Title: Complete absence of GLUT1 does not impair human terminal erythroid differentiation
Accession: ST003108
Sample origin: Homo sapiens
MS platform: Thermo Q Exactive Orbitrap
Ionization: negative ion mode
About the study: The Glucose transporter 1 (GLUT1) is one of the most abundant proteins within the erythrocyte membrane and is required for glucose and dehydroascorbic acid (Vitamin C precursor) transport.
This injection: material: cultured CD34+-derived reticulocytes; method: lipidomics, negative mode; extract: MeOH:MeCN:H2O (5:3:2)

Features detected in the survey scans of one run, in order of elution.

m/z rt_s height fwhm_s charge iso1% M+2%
495.2602 82 7.4e4 2 1 26 -
267.1967 82 1.6e4 3 - - -
216.9918 82 1.1e4 23 - - -
283.2281 82 8.7e3 8 - - -
251.1651 82 1.1e4 3 - - -
322.1773 82 9.0e3 6 - - -
175.0756 82 8.8e3 2 - - -
190.0989 82 1.4e5 3 1 14 -
447.1345 82 7.5e4 3 1 25 -
394.9759 82 3.5e4 2 - - -
383.2077 82 1.6e4 2 - - -
154.0611 82 9.9e3 8 - - -
327.1927 82 8.4e3 3 - - -
275.1655 83 6.5e4 3 - - -
259.1372 83 3.2e4 2 - - -
256.1998 83 1.4e4 7 - - -
211.9188 83 1.3e4 21 - - -
330.9802 83 1.2e4 2 - - -
315.0755 83 9.6e3 3 - - -
327.2179 83 9.2e3 2 - - -
370.9228 83 8.6e3 6 - - -
238.8698 83 7.6e3 2 - - -
295.1089 83 9.2e4 2 1 19 -
411.2390 83 3.0e4 5 - - -
217.0866 83 1.5e4 2 - - -
260.1406 83 1.3e4 23 - - -
207.8780 83 9.8e3 10 - - -
201.0152 83 9.4e3 23 - - -
255.2189 83 8.3e3 14 - - -
283.1106 84 1.2e5 2 1 16 -
265.1810 84 1.1e4 2 - - -
131.0350 84 8.6e3 4 - - -
286.1662 84 1.7e4 25 - - -
270.2521 84 1.3e4 24 - - -
282.2519 84 1.3e4 17 - - -
182.9496 84 1.0e4 13 - - -
154.1056 84 9.6e3 5 - - -
177.0913 84 7.3e4 3 - - -
371.2440 84 2.1e4 3 - - -
192.9808 84 1.2e4 21 - - -
265.1561 84 1.2e4 3 - - -
192.8557 84 1.1e4 9 - - -
178.0866 84 1.0e4 9 - - -
373.0453 84 9.1e3 2 - - -
497.1675 85 8.2e4 6 1 31 -
227.0218 85 1.7e4 2 - - -
241.1082 85 1.1e4 8 - - -
252.1354 85 9.6e3 5 - - -
595.1211 85 8.9e3 5 - - -
214.1082 85 8.7e3 5 - - -
248.0799 85 1.2e5 7 2 28 -
539.3381 85 3.4e4 2 - - -
249.1859 85 1.8e4 6 - - -
299.0441 85 1.4e4 21 - - -
393.9627 85 1.3e4 17 - - -
267.1603 85 1.0e4 5 - - -
204.9398 85 9.6e3 6 - - -
235.1449 85 9.1e3 6 - - -
267.1352 85 9.0e3 3 - - -
173.0922 85 8.7e3 4 - - -
234.9634 85 8.3e3 8 - - -
306.0766 86 9.0e4 3 - - -
846.4224 86 7.6e4 3 1 43 -
346.9748 86 4.1e4 2 - - -
445.1867 86 3.0e4 3 - - -
168.9884 86 2.1e4 5 - - -
235.9687 86 1.8e4 6 - - -
409.2230 86 1.6e4 2 - - -
158.0894 86 1.2e4 10 - - -
894.1571 86 1.2e4 17 - - -
235.9610 86 1.1e4 21 - - -
214.1525 86 9.0e3 5 - - -
201.0346 86 7.1e3 4 - - -
349.2022 86 6.8e4 2 - - -
317.1791 86 4.6e4 3 1 19 -
237.1130 86 9.1e3 2 - - -
448.1378 86 9.1e3 2 - - -
474.2346 87 1.4e5 2 1 28 -
221.1543 87 8.8e4 3 - - -
495.2720 87 2.0e4 2 - - -
310.1744 87 1.6e4 3 - - -
477.2132 87 1.4e4 18 - - -
207.1384 87 1.3e4 10 - - -
255.1602 87 1.0e4 5 - - -
201.0765 87 1.0e4 7 - - -
461.1161 87 9.8e3 3 - - -
227.9895 87 9.3e3 6 - - -
225.9263 87 8.0e3 8 - - -
593.2411 87 1.9e4 2 - - -
177.9674 87 1.5e4 24 - - -
288.1818 87 1.4e4 23 - - -
148.9691 87 9.2e3 8 - - -
253.1809 88 1.6e4 19 - - -
447.2154 88 1.2e4 2 - - -
311.2230 88 6.0e4 10 1 15 -
215.1648 88 1.8e4 25 - - -
219.8748 88 1.0e4 4 - - -
195.0768 88 9.5e3 3 - - -
280.0612 89 6.1e4 2 - - -
247.8920 89 1.6e4 7 - - -
144.8652 89 1.1e4 6 - - -
236.9768 89 1.1e5 94 - - -
238.9686 89 7.6e4 85 - - -
160.9344 89 4.2e4 93 - - -
146.0236 89 1.6e4 75 - - -
397.1398 90 1.4e5 4 - - -
309.1711 90 1.1e5 9 - - -
221.1177 90 9.0e4 3 - - -
283.1664 90 6.4e4 5 - - -
311.0886 90 5.3e4 5 - - -
226.1442 90 5.1e4 5 - - -
323.1864 90 4.3e4 5 - - -
141.0909 90 3.7e4 27 - - -
227.1399 90 3.3e4 5 - - -
142.0498 90 3.0e4 5 - - -
176.9594 90 2.9e4 20 - - -
131.0701 90 2.8e4 111 - - -
237.9712 90 2.8e4 6 - - -
204.0258 90 2.2e4 31 - - -
219.0067 90 2.0e4 88 - - -
141.0532 90 1.9e4 59 - - -
146.0812 90 1.5e4 57 - - -
191.9831 91 1.3e5 77 - - -
143.0450 91 1.3e5 4 - - -
232.1832 91 1.2e5 3 - - -
345.1680 91 1.1e5 4 - - -
378.1325 91 1.0e5 3 - - -
211.1083 91 8.6e4 117 - - -
194.9051 91 8.3e4 6 - - -
169.0973 91 8.0e4 75 - - -
154.0863 91 7.5e4 197 - - -
262.1560 91 7.2e4 5 - - -
242.1759 91 7.0e4 4 - - -
191.1069 91 6.8e4 5 - - -
157.0972 91 6.6e4 105 - - -
156.9798 91 6.5e4 4 - - -
367.2120 91 6.0e4 3 - - -
250.1193 91 5.9e4 5 - - -
220.9955 91 5.4e4 67 - - -
228.1238 91 4.5e4 4 - - -
157.0346 91 4.4e4 17 - - -
162.9387 91 4.4e4 4 - - -
203.0288 91 4.3e4 39 - - -
219.1747 91 4.3e4 5 - - -
169.1224 91 4.0e4 11 - - -
174.9538 91 3.6e4 5 - - -
150.0006 91 3.5e4 5 - - -
152.0706 91 3.5e4 72 - - -
187.1330 91 3.3e4 5 - - -
150.0549 91 3.2e4 5 - - -
216.8535 91 3.2e4 6 - - -
179.0704 91 3.1e4 5 - - -
198.1129 91 3.1e4 120 - - -
211.1334 92 1.2e5 4 - - -
220.1464 92 4.3e4 5 - - -
223.1448 92 4.3e4 45 - - -
216.1237 92 3.3e4 134 - - -
255.0878 92 3.2e4 5 - - -
165.1024 92 2.7e4 77 - - -
187.0091 92 2.5e4 50 - - -
594.1230 92 2.4e4 6 - - -
237.9778 92 2.4e4 7 - - -
811.5327 92 2.4e4 6 - - -
185.9103 92 1.9e4 5 - - -
214.1444 92 1.9e4 80 - - -
213.1128 92 1.8e4 76 - - -
1175.1790 92 1.7e4 50 - - -
383.1096 92 1.6e4 7 - - -
139.0753 92 1.4e4 32 - - -
197.0812 92 1.3e4 8 - - -
218.0059 93 9.8e4 117 - - -
170.0814 93 2.5e4 121 - - -
197.1176 93 2.4e4 85 - - -
132.0442 93 1.7e4 16 - - -
196.0973 93 1.5e4 58 - - -
200.1286 93 1.2e4 57 - - -
202.0257 93 1.4e5 110 - - -
866.5387 93 1.2e5 3 - - -
240.9686 93 3.3e4 68 - - -
426.0222 93 2.6e4 17 - - -
132.0555 93 2.0e4 29 - - -
257.1505 93 1.9e4 49 - - -
162.0187 93 1.3e4 43 - - -
257.1758 93 2.0e4 15 - - -
497.1679 93 1.8e4 3 - - -
253.1810 93 1.5e4 16 - - -
146.0712 93 1.2e4 19 - - -
267.1140 94 6.6e4 2 - - -
293.1434 94 4.0e4 2 - - -
325.1194 94 3.5e4 4 - - -
177.8592 94 1.8e4 43 - - -
179.8594 94 9.7e3 7 - - -
293.2122 94 3.1e4 8 - - -
238.9125 94 1.9e4 47 - - -
180.0771 94 1.0e4 6 - - -
158.8921 94 1.0e4 8 - - -
177.0661 94 9.5e3 14 - - -
793.3810 95 2.8e4 5 1 46 -
202.1078 95 1.4e4 40 - - -
245.1505 95 1.1e4 7 - - -
370.9227 95 9.5e3 3 - - -
237.1493 95 9.4e3 3 - - -
209.1541 95 6.2e4 3 - - -
549.3073 95 5.0e4 2 1 34 -
307.1916 95 3.8e4 2 - - -
299.2228 95 2.9e4 3 - - -
189.9788 95 9.5e3 8 - - -
217.0134 95 9.2e3 8 - - -
373.0452 95 1.7e4 3 - - -
242.1838 95 9.8e3 7 - - -
680.0362 96 2.4e4 2 - - -
299.0063 96 2.2e4 49 - - -
217.1085 96 1.6e4 26 - - -
327.2178 96 1.0e4 6 - - -
291.1968 96 5.5e4 2 - - -
472.2187 96 2.5e4 2 - - -
253.1441 96 2.0e4 19 - - -
320.2231 96 1.3e4 2 - - -
257.1397 96 1.0e4 7 - - -
211.9461 96 9.4e3 4 - - -
469.2444 97 4.2e4 2 - - -
295.1373 97 2.2e4 8 - - -
513.3070 97 1.7e4 2 - - -
141.0541 97 1.4e4 38 - - -
145.0971 97 1.1e4 6 - - -
866.5392 97 7.4e4 3 - - -
144.1100 97 1.9e4 49 - - -
139.0501 97 1.2e4 32 - - -
241.1192 97 1.0e4 4 - - -
141.0179 97 9.5e3 4 - - -
138.0661 97 8.5e3 5 - - -
346.1774 97 2.8e4 2 - - -
277.1604 97 1.8e4 3 - - -
229.1805 97 1.5e4 41 - - -
231.1244 97 9.7e3 3 - - -
143.0814 97 9.3e3 5 - - -
316.2575 97 9.1e3 2 - - -
462.9634 98 6.0e4 2 - - -
223.1085 98 1.3e4 32 - - -
341.1794 98 1.2e4 7 - - -
949.1636 98 9.1e3 5 - - -
278.1684 98 8.4e3 3 - - -
418.9736 98 1.0e5 2 - - -
392.9767 98 5.6e4 2 - - -
593.2408 98 3.4e4 4 - - -
172.1050 98 1.4e4 39 - - -
283.1550 99 3.8e4 2 - - -
202.9868 99 2.1e4 37 - - -
276.1688 99 1.5e4 4 - - -
279.1604 99 1.2e4 6 - - -
192.0659 99 9.7e3 3 - - -
207.1384 99 4.2e4 8 - - -
427.2336 99 2.2e4 2 - - -
277.6623 99 2.1e4 2 - - -
454.1411 99 1.2e4 6 - - -
237.9500 99 1.2e4 29 - - -
244.1552 99 1.2e4 6 - - -
198.0766 99 1.1e4 7 - - -
168.0769 99 9.7e3 5 - - -
203.0930 99 9.2e3 7 - - -
289.1810 100 1.1e5 2 1 19 -
381.2285 100 1.9e4 2 - - -
181.0862 100 1.0e4 8 - - -
182.1178 100 9.2e3 5 - - -
473.2183 101 6.4e4 5 1 40 -
237.9733 101 1.6e4 12 - - -
169.0610 101 1.2e4 20 - - -
563.2303 102 2.5e4 5 - - -
271.9406 102 2.5e4 59 - - -
335.2229 102 1.7e4 16 - - -
817.1564 102 1.5e4 16 - - -
167.0704 102 1.4e4 48 - - -
235.9610 102 1.2e4 29 - - -
467.2647 102 1.0e5 2 - - -
493.2212 102 4.7e4 2 - - -
485.2757 102 3.6e4 2 - - -
487.2547 102 3.0e4 5 - - -
190.9852 102 2.7e4 85 - - -
180.1021 102 2.7e4 128 - - -
219.9771 102 2.3e4 52 - - -
877.1288 102 1.8e4 5 - - -
519.2594 102 1.5e4 3 - - -
359.0149 102 1.4e4 8 - - -
307.0780 102 1.2e4 6 - - -
305.1758 102 1.2e4 6 - - -
201.0764 102 1.0e4 7 - - -
177.0912 102 9.5e3 5 - - -
391.2856 103 1.6e5 8 1 26 -
401.3020 103 1.2e5 2 1 25 -
283.1373 103 3.5e4 3 - - -
512.1829 103 3.3e4 2 - - -
224.1405 103 2.2e4 52 - - -
1028.1560 103 1.7e4 36 - - -
594.3411 103 1.7e4 3 - - -
250.1561 103 1.7e4 23 - - -
1158.1694 103 1.7e4 46 - - -
1177.1792 103 1.6e4 44 - - -
192.9807 103 1.5e4 26 - - -
894.1562 103 1.4e4 5 1 90 -
197.0813 103 1.4e4 7 - - -
343.1913 103 1.4e4 12 - - -
192.1023 103 1.3e4 19 - - -
218.9987 103 1.3e4 24 - - -
211.9288 103 1.3e4 29 - - -
1157.1684 103 1.2e4 17 - - -
199.1082 103 1.1e4 8 - - -
255.1602 103 1.0e4 14 - - -
236.9916 103 3.0e4 70 - - -
177.9673 103 2.2e4 23 - - -
128.0341 103 1.9e4 61 - - -
182.0087 103 1.9e4 101 - - -
1116.2129 103 1.6e4 38 1 109 -
270.1460 103 1.4e4 42 - - -
593.2408 103 1.3e4 3 - - -
136.0504 103 9.2e3 10 - - -
465.2492 104 9.8e4 2 - - -
411.2388 104 7.5e4 2 - - -
156.1020 104 2.0e4 107 - - -
284.1614 104 1.9e4 15 - - -
140.0817 104 1.4e4 33 - - -
267.1715 104 1.4e4 29 - - -
133.0395 104 1.2e4 23 - - -
456.2241 104 4.3e4 2 - - -
283.0286 104 2.5e4 49 - - -
139.0752 104 1.1e4 6 - - -
305.0231 104 9.7e3 5 - - -
289.0871 104 1.4e4 4 - - -
276.1683 104 1.2e4 2 - - -
216.9917 104 9.6e3 15 - - -
251.1400 104 9.2e3 4 - - -
277.1448 105 4.4e4 3 - - -
309.1456 105 2.3e4 5 - - -
201.1490 105 1.2e4 28 - - -
257.1396 105 1.1e4 18 - - -
815.1794 105 9.8e3 3 - - -
960.4906 105 5.4e4 2 - - -
409.2232 105 2.6e4 3 - - -
621.3099 105 1.9e4 2 - - -
174.9332 105 1.1e4 21 - - -
243.1348 105 9.8e3 3 - - -
157.0498 105 8.6e3 3 - - -
719.3444 106 9.9e4 3 1 46 -
323.1866 106 8.8e4 2 - - -
442.9934 106 5.4e4 2 - - -
506.9894 106 5.3e4 2 - - -
534.9846 106 5.0e4 2 - - -
392.9768 106 4.4e4 2 - - -
659.3230 106 2.3e4 3 - - -
722.3189 106 1.7e4 2 - - -
273.2346 106 1.5e4 3 - - -
213.1240 106 1.4e4 30 - - -
893.1560 106 1.2e4 37 - - -
241.1191 106 1.1e4 5 - - -
261.1501 106 4.2e4 2 - - -
173.0923 106 1.0e4 2 - - -
132.0442 106 9.6e3 4 - - -
253.1556 106 9.4e3 8 - - -
182.1178 106 9.0e3 3 - - -
219.1750 107 1.1e4 2 - - -
242.1396 107 1.0e4 5 - - -
826.5443 107 6.3e4 7 1 48 -
669.4015 107 3.7e4 2 - - -
448.1743 107 2.3e4 2 - - -
291.1968 107 2.0e4 3 - - -
353.2316 107 1.0e4 5 - - -
445.1996 108 5.3e4 2 - - -
283.1553 108 2.4e4 2 - - -
468.9703 108 2.2e4 2 - - -
237.9736 108 1.5e4 20 - - -
337.2380 108 8.7e3 2 - - -
192.0773 108 8.7e3 3 - - -
203.0931 108 8.1e3 4 - - -
272.2313 108 1.4e5 12 - - -
315.2541 108 7.5e4 3 - - -
423.2391 108 1.1e4 2 - - -
245.1397 108 9.3e3 4 - - -
313.2386 108 4.6e4 5 - - -
309.1533 108 3.6e4 8 - - -
407.2441 108 2.0e4 2 - - -
307.1589 108 1.7e4 2 - - -
399.2752 108 1.5e4 8 - - -
271.1916 108 1.5e4 28 - - -
196.1086 108 1.1e4 11 - - -
894.1573 108 9.6e3 4 - - -
180.1134 108 9.0e3 5 - - -
569.3490 109 3.1e4 2 - - -
164.0707 109 1.4e4 37 - - -
267.1355 109 8.8e3 5 - - -
217.0135 109 7.7e3 11 - - -
535.3068 109 1.2e5 2 1 38 -
225.1492 109 2.3e4 43 - - -
359.0150 109 1.2e4 6 - - -
181.0862 109 1.0e4 15 - - -
325.2385 109 8.8e3 7 - - -
182.9496 109 8.6e3 5 - - -
243.1964 110 4.0e4 3 - - -
238.9480 110 1.2e4 28 - - -
489.2496 110 7.1e4 6 1 32 -
347.1511 110 3.1e4 2 - - -
775.3706 110 1.9e4 3 - - -
